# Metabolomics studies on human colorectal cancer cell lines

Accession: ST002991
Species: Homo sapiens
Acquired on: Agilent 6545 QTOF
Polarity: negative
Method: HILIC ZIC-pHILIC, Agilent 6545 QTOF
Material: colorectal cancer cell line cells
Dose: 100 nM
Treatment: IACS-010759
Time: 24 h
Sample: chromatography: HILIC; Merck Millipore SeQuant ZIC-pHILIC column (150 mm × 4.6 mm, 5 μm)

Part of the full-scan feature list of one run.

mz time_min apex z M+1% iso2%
439.899 28.75 1.3e4 - - -
682.790 28.75 1.3e4 1 52 -
621.825 28.75 1.3e4 - - -
198.970 28.75 1.3e4 - - -
292.891 28.76 1.2e5 - - -
232.924 28.76 1.2e5 - - -
292.911 28.76 6.7e4 - - -
232.943 28.76 6.2e4 - - -
310.901 28.76 5.5e4 1 21 19
294.891 28.76 1.8e4 - - -
234.924 28.76 1.3e4 - - -
293.911 28.76 1.2e4 - - -
115.921 28.77 1.5e4 - - -
126.905 28.78 3.7e4 - - -
96.960 28.78 2.4e4 - - -
126.919 28.80 1.7e4 - - -
435.104 28.92 2.5e4 - - -
471.942 28.94 7.1e4 1 5 -
471.964 28.95 3.8e4 - - -
498.951 28.95 2.7e4 1 7 -
498.977 28.95 1.4e4 - - -
135.959 28.97 1.3e4 - - -
137.940 28.97 1.1e4 - - -
526.041 28.98 3.7e4 1 34 -
135.945 28.98 2.8e4 - - -
352.076 28.99 2.6e5 1 22 6
352.097 28.99 1.4e5 1 20 -
397.060 29.00 1.1e4 1 27 -
164.035 29.31 1.4e4 - - -
352.098 29.44 1.3e5 - - -
526.066 29.45 1.8e4 1 32 -
498.977 29.46 1.2e4 - - -
249.993 29.51 2.5e5 - - -
248.975 29.52 1.3e7 1 3 -
471.966 29.70 1.6e4 - - -
417.096 29.74 2.0e4 - - -
544.966 30.25 1.2e4 - - -
230.986 30.26 6.5e4 1 5 -
180.989 30.26 3.0e4 - - -
188.035 30.26 2.9e4 1 17 -
